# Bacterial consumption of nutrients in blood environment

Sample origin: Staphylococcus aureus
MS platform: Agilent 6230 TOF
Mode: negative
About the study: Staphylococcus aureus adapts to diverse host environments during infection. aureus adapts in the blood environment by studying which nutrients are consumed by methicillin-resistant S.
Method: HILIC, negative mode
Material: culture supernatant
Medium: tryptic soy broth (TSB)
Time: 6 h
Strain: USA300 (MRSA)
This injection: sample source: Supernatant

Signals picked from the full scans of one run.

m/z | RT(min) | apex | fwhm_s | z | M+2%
300.190 | 4.86 | 1.4e5 | 7 | 1 | -
338.165 | 4.86 | 1.4e5 | 36 | 1 | -
485.260 | 4.86 | 1.2e5 | 10 | 1 | -
414.181 | 4.86 | 8.9e4 | 45 | - | -
457.262 | 4.86 | 6.1e4 | 33 | - | -
712.456 | 4.86 | 6.0e4 | 13 | 1 | -
322.153 | 4.88 | 2.6e6 | 8 | 1 | 34
286.176 | 4.88 | 8.4e5 | 7 | 1 | 2
400.168 | 4.88 | 3.7e5 | 17 | 1 | -
376.198 | 4.88 | 2.7e5 | 21 | 1 | -
201.123 | 4.88 | 2.6e5 | 15 | - | -
237.098 | 4.88 | 2.5e5 | 30 | 1 | 29
378.209 | 4.88 | 2.3e5 | 6 | - | -
461.245 | 4.88 | 2.3e5 | 7 | 1 | 39
448.228 | 4.88 | 2.0e5 | 6 | 1 | -
445.221 | 4.88 | 1.7e5 | 8 | 1 | 35
267.111 | 4.88 | 1.7e5 | 5 | - | -
349.171 | 4.88 | 1.6e5 | 19 | - | -
380.193 | 4.88 | 1.4e5 | 49 | 1 | -
330.191 | 4.88 | 1.4e5 | 5 | - | -
409.243 | 4.88 | 1.2e5 | 12 | - | -
231.132 | 4.88 | 1.2e5 | 7 | - | -
394.167 | 4.88 | 9.7e4 | 50 | 1 | -
200.047 | 4.88 | 9.3e4 | 6 | - | -
279.144 | 4.88 | 8.8e4 | 5 | - | -
243.168 | 4.88 | 8.1e4 | 6 | - | -
263.996 | 4.88 | 7.7e4 | 6 | - | -
454.210 | 4.88 | 7.6e4 | 34 | - | -
328.183 | 4.88 | 7.0e4 | 5 | - | -
582.271 | 4.88 | 6.5e4 | 20 | 1 | 43
257.068 | 4.88 | 5.7e4 | 27 | - | -
269.109 | 4.88 | 5.7e4 | 24 | - | -
342.237 | 4.88 | 5.6e4 | 7 | 1 | -
210.075 | 4.88 | 5.3e4 | 6 | - | -
363.185 | 4.88 | 5.3e4 | 32 | - | -
488.284 | 4.88 | 5.2e4 | 6 | - | -
539.264 | 4.89 | 1.6e5 | 9 | 1 | 27
315.116 | 4.89 | 7.8e4 | 18 | - | -
268.099 | 4.89 | 7.0e4 | 6 | - | -
227.980 | 4.91 | 2.0e5 | 410 | - | -
